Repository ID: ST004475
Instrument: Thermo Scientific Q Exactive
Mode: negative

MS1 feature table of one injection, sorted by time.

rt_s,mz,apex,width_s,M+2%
116,307.140,7.4e4,2,-
116,500.278,7.2e4,3,-
116,619.289,7.2e4,2,-
116,231.087,6.7e4,5,-
116,201.077,6.2e4,5,-
116,580.362,6.2e4,2,-
116,165.056,6.1e4,3,-
116,595.289,5.8e4,2,-
116,844.563,5.8e4,5,-
116,133.992,5.7e4,4,-
116,147.066,5.0e4,4,-
116,857.518,5.0e4,2,-
116,426.185,5.0e4,2,-
116,524.299,4.7e4,2,-
116,245.103,4.6e4,12,-
116,170.082,4.3e4,6,-
116,840.532,4.0e4,4,-
117,78.919,3.2e5,6,-
117,135.895,2.3e5,6,-
117,868.607,9.6e4,5,-
117,124.991,8.3e4,10,-
117,173.829,5.7e4,7,-
117,127.874,5.6e4,17,-
117,121.072,5.4e4,14,-
117,141.071,1.4e5,4,-
117,140.964,1.1e5,2,-
117,132.900,8.8e4,9,-
117,137.892,6.7e4,7,-
117,864.575,5.8e4,4,-
117,530.279,4.7e4,4,-
117,119.076,3.8e4,22,-
117,120.988,3.6e4,9,-
118,168.832,2.1e5,17,-
118,141.070,1.8e5,13,-
118,509.123,6.3e4,4,-
118,165.837,4.4e4,19,-
119,204.942,3.8e4,14,-
119,153.869,2.0e5,18,-
120,163.840,5.0e4,20,-
120,178.859,3.1e4,20,-
120,155.866,1.2e5,17,-
121,126.905,8.3e4,3,-
121,189.861,5.1e4,12,-
121,121.039,3.2e4,25,-
122,148.028,8.3e4,14,-
122,219.027,5.7e4,25,-
122,180.860,4.5e4,17,-
122,174.024,3.4e4,12,-
123,234.976,2.3e5,20,38
123,176.961,8.0e4,26,-
123,218.993,6.1e4,13,-
123,192.067,6.0e4,10,-
123,257.819,5.6e4,16,-
123,175.020,3.7e4,13,-
124,125.900,3.7e5,20,-
124,140.963,1.9e5,8,-
124,127.897,1.5e5,19,-
124,149.024,1.4e5,19,-
124,131.014,1.3e5,17,-
124,119.017,1.1e5,25,-
124,130.017,9.4e4,16,-
124,126.905,9.3e4,4,-
124,231.077,5.6e4,9,-
124,217.997,4.1e4,14,-
124,158.989,3.4e4,15,-
124,143.021,1.3e5,19,-
124,146.966,4.8e4,12,-
124,200.805,3.6e4,15,-
125,125.899,2.6e5,19,-
125,218.031,6.9e4,26,-
125,94.981,5.2e4,24,-
125,161.842,5.2e4,19,-
125,130.889,5.1e4,38,-
125,209.949,4.9e4,7,-
125,150.887,4.4e4,14,-
125,156.001,3.8e4,22,-
125,227.023,3.2e4,13,-
125,155.911,1.6e5,11,69
125,158.847,1.4e5,23,-
125,201.025,1.3e5,24,-
125,223.020,1.0e5,16,-
125,114.936,4.1e4,14,-
126,140.963,1.8e5,6,-
126,71.014,1.6e5,19,-
126,182.930,1.5e5,9,42
126,152.884,4.6e4,16,-
127,118.993,3.7e4,18,-
127,179.038,1.4e5,26,-
127,126.905,7.4e4,4,-
127,216.981,4.4e4,21,-
127,217.035,3.4e4,25,-
128,210.931,6.5e4,35,-
128,165.078,3.0e4,8,-
129,178.051,1.7e5,11,-
129,464.301,3.2e4,8,-
130,172.098,6.0e4,20,-
130,128.892,4.8e4,39,-
131,126.905,5.7e4,4,-
131,194.956,4.2e4,43,-
132,170.911,3.9e4,39,-
132,207.994,4.8e4,38,-
135,141.071,1.6e5,16,-
137,208.991,6.4e4,39,-
138,166.018,4.8e4,24,-
138,252.001,3.5e4,34,-
139,99.009,9.2e4,36,-
139,146.028,5.4e4,15,-
140,189.040,4.6e4,6,-
140,92.899,3.1e4,10,-
142,189.040,5.1e4,12,-
142,148.864,3.4e4,31,-
143,173.004,4.4e4,19,-
146,332.479,4.2e4,10,-
146,92.957,3.3e4,15,-
146,116.004,8.3e4,15,-
147,176.952,3.6e4,12,-
148,108.920,1.3e5,12,-
148,198.954,1.1e5,40,-
148,118.001,6.5e4,15,-
148,183.999,5.4e4,17,-
148,286.968,3.2e4,21,-
148,70.927,3.1e4,6,-
148,125.946,2.4e5,12,-
148,328.484,1.6e5,10,-
148,106.923,1.3e5,11,-
148,301.983,1.2e5,11,-
148,94.991,9.7e4,18,-
148,110.899,5.9e4,28,-
148,299.986,5.7e4,11,-
148,168.914,5.3e4,40,-
148,409.986,4.1e4,10,-
148,202.929,3.5e4,16,-
148,498.990,3.3e4,6,-
149,74.940,3.1e5,14,-
149,123.949,2.5e5,11,-
149,96.922,2.5e5,41,-
149,462.989,1.3e5,11,63
149,146.867,9.9e4,36,-
149,356.983,9.7e4,10,-
149,355.985,9.5e4,10,-
149,331.480,9.4e4,10,-
149,460.992,8.2e4,11,-
149,393.278,7.0e4,27,-
149,237.003,4.6e4,15,-
149,224.007,4.5e4,14,-
149,358.980,4.0e4,10,-
149,178.950,3.7e4,11,-
149,235.006,3.5e4,13,-
149,407.989,3.4e4,10,-
149,169.007,3.3e4,15,-
149,171.004,3.2e4,15,-
149,466.983,3.2e4,12,-
149,498.325,3.2e4,8,-
149,242.961,3.1e4,22,-
150,329.483,2.1e5,10,-
150,330.481,1.9e5,10,-
150,199.970,1.4e5,10,-
150,248.979,1.4e5,11,-
150,250.976,9.4e4,11,-
150,354.986,8.9e4,10,-
150,246.982,8.2e4,11,-
150,127.944,7.4e4,12,-
150,357.982,6.1e4,10,-
150,182.002,5.8e4,16,-
150,305.977,4.3e4,12,-
150,515.992,3.6e4,10,76
150,499.656,3.2e4,9,-
150,302.981,3.2e4,8,-
150,303.980,1.0e5,10,-
150,91.967,9.1e4,12,-
150,327.486,8.7e4,10,-
150,198.934,5.0e4,17,-
150,222.010,3.3e4,14,-
150,353.988,3.3e4,10,-
150,252.974,3.1e4,10,-
151,200.932,6.1e4,17,-
151,132.954,4.9e4,32,-
151,110.917,4.5e4,11,-
151,96.988,3.5e4,21,-
152,108.902,8.9e4,31,-
152,144.870,1.0e5,37,-
152,163.988,3.8e4,32,-
152,252.998,3.6e4,31,-
153,164.984,8.1e4,35,-
153,130.957,1.3e5,29,-
153,152.002,4.4e4,7,-
154,218.965,6.1e4,31,-
154,167.989,4.2e4,8,-
155,192.959,1.4e5,44,-
155,160.935,9.8e4,4,-
155,190.037,8.0e4,9,-
155,126.905,7.0e4,4,-
155,112.988,5.6e4,25,-
155,200.961,4.5e4,5,-
155,174.964,2.2e5,7,-
155,149.024,1.4e5,5,-
155,131.014,1.3e5,4,-
155,216.981,1.3e5,6,-
155,130.017,1.0e5,4,-
155,176.961,7.6e4,7,-
155,218.031,7.1e4,4,-
155,148.028,6.9e4,4,-
155,219.027,6.2e4,4,-
155,218.993,6.0e4,4,-
155,173.968,5.5e4,6,-
155,169.070,3.8e4,22,-
155,217.035,3.4e4,5,-
155,175.020,3.0e4,3,-
156,217.997,5.2e4,4,-
156,132.946,5.0e4,9,-
156,257.819,4.5e4,3,-
156,255.822,4.3e4,4,-
156,134.008,3.3e4,11,-
157,166.835,3.4e5,5,-
157,94.965,1.7e5,12,-
157,168.832,1.2e5,6,-
157,252.942,5.7e4,12,-
157,136.040,5.5e4,155,-
157,155.911,3.4e5,4,72
157,126.905,2.6e5,2,-
157,166.836,2.3e5,7,-
157,164.838,2.3e5,7,-
157,223.029,2.2e5,5,-
157,225.026,2.0e5,5,-
157,204.043,5.6e4,8,-
157,189.034,4.8e4,4,-
157,159.905,4.6e4,4,-
157,319.056,3.7e4,5,-
157,122.976,3.7e4,6,-
157,317.059,3.5e4,4,-
158,244.100,1.8e5,4,-
158,171.832,1.1e5,9,-
158,137.892,1.1e5,4,-
158,258.055,9.4e4,7,-
158,166.833,9.0e4,10,-
158,197.720,7.8e4,3,-
158,150.887,7.1e4,10,-
158,261.055,6.6e4,5,-
158,195.724,6.4e4,3,-
158,97.965,4.6e4,5,-
158,186.925,4.6e4,2,-
158,250.048,4.6e4,6,-
158,153.031,3.4e4,46,-
158,153.871,3.4e4,4,-
158,138.056,3.3e4,17,-
158,254.080,2.8e5,7,34
158,169.833,2.7e5,10,-
158,173.009,2.0e5,9,-
158,158.847,1.9e5,10,-
158,132.900,1.5e5,4,-
158,191.859,1.2e5,9,-
158,150.056,1.2e5,22,-
158,157.863,8.4e4,6,-
158,79.957,7.8e4,10,-
158,111.009,6.1e4,25,-
158,294.032,5.4e4,5,-
158,280.076,5.4e4,4,-
158,124.988,5.2e4,8,-
158,143.868,5.2e4,8,-
158,211.036,5.0e4,11,-
158,130.992,4.3e4,6,-
158,151.874,4.2e4,6,-
158,243.103,4.0e4,6,-
158,145.865,3.2e4,7,-
158,162.773,3.0e4,12,-
159,226.012,3.3e5,15,-
159,172.842,2.4e5,5,-
159,228.009,9.1e4,16,-
159,154.869,8.2e4,6,-
159,171.831,7.3e4,6,-
159,151.061,7.3e4,5,-
159,156.866,7.2e4,6,-
159,191.857,5.7e4,10,-
159,84.022,4.1e4,17,-
159,111.947,4.0e4,8,-
159,252.045,3.4e4,5,-
159,195.087,3.1e4,10,-
160,167.837,3.5e5,9,-
160,157.087,2.2e5,181,-
160,174.839,2.0e5,5,-
160,189.861,1.9e5,10,-
160,196.811,1.7e5,7,-
160,112.999,6.0e4,79,-
160,213.052,5.8e4,13,-
160,248.973,5.7e4,20,-
160,228.026,5.0e4,19,-
160,242.042,4.4e4,18,-
160,173.829,4.1e4,9,-
160,97.973,3.9e4,7,-
160,221.852,3.2e4,11,-
160,141.070,3.2e5,6,-
160,140.963,2.3e5,8,-
160,136.862,1.3e5,29,-
160,166.051,1.3e5,17,-
160,138.860,8.8e4,26,-
160,203.799,8.5e4,6,-
160,152.884,7.6e4,10,-
160,176.836,6.9e4,5,-
160,141.994,6.6e4,13,-
160,127.997,6.2e4,32,-
160,141.056,5.8e4,98,-
160,122.025,5.4e4,38,-
160,199.895,4.7e4,6,-
160,177.040,3.8e4,23,-
160,173.843,3.2e4,4,-
161,179.038,2.1e5,15,-
161,142.991,1.3e5,13,-
161,114.020,6.9e4,179,-
161,179.842,5.6e4,9,-
161,199.714,4.5e4,7,-
161,210.842,4.5e4,8,-
161,330.919,3.6e4,5,-
161,140.964,3.4e5,8,-
161,127.897,2.9e5,35,-
161,268.801,8.5e4,8,-
161,83.001,7.8e4,11,-
161,177.845,7.6e4,10,-
161,266.804,4.6e4,8,-
161,118.993,4.2e4,15,-
161,208.845,3.7e4,8,-
161,219.855,3.5e4,9,-
162,141.071,2.5e5,3,-
162,197.898,6.2e4,5,-
162,270.798,5.3e4,8,-
162,195.900,5.3e4,5,-
162,139.020,5.1e4,44,-
162,139.998,1.6e5,15,-
162,83.001,6.6e4,8,-
162,193.854,5.6e4,8,-
162,145.865,3.5e4,6,-
163,183.103,8.7e4,181,-
163,216.880,3.8e4,8,-
164,187.861,1.2e5,15,-
164,83.049,6.2e4,7,-
164,159.879,4.2e4,14,-
164,121.944,1.0e5,14,-
164,159.869,3.6e4,25,-
165,119.947,2.8e5,16,-
165,198.892,5.0e4,8,-
165,157.037,2.8e5,8,-
165,189.858,8.0e4,14,-
165,110.036,3.8e4,47,-
166,140.963,2.7e5,4,-
166,165.837,4.2e4,16,-
167,180.926,4.9e4,11,-
167,222.937,4.6e4,20,-
168,156.965,3.3e4,20,-
169,127.001,2.5e5,29,-
169,157.872,9.5e4,20,-
169,305.023,5.4e4,20,-
169,155.874,2.6e5,24,-
169,232.975,6.0e4,31,-
169,299.006,3.5e4,25,-
169,99.020,3.2e4,38,-
170,99.926,8.6e4,31,-
170,144.992,4.0e4,90,-
170,140.964,3.2e5,6,-
170,180.923,1.2e5,26,-
170,143.915,6.0e4,29,-
170,166.014,3.1e4,38,-
171,254.015,9.8e4,30,-
171,88.997,8.8e4,8,-
171,127.015,3.4e4,54,-
171,157.994,3.2e4,33,-
172,143.991,1.3e5,21,-
172,218.006,6.0e4,25,-
172,179.038,2.0e5,4,-
172,307.112,1.1e5,13,-
172,174.992,7.9e4,32,-
172,236.005,4.2e4,38,-
172,171.027,3.3e4,13,-
173,141.070,3.3e5,8,-
173,92.034,2.3e5,11,-
173,133.031,9.7e4,10,-
173,115.021,9.2e4,10,-
173,157.871,5.6e4,22,-
173,83.050,3.2e4,8,-
173,201.025,2.0e5,31,-
173,151.023,3.9e4,18,-
174,140.994,1.3e5,7,-
174,246.981,9.1e4,20,-
174,155.010,4.3e4,10,-
175,158.072,5.5e4,153,-
175,91.029,4.4e4,14,-
175,140.963,3.3e5,5,-
175,138.988,8.1e4,27,-
175,103.025,6.6e4,22,-
176,165.038,3.2e5,22,-
176,189.040,2.6e5,11,-
176,164.042,1.6e5,18,-
176,168.013,1.4e5,18,-
176,115.004,1.4e5,24,-
176,167.016,7.0e4,18,-
176,124.984,5.1e4,22,-
176,263.012,4.3e4,19,-
176,159.939,3.9e4,23,-
176,182.922,4.6e4,14,-
176,228.932,3.5e4,20,-
176,328.984,3.3e4,16,-
177,143.021,2.5e5,34,-
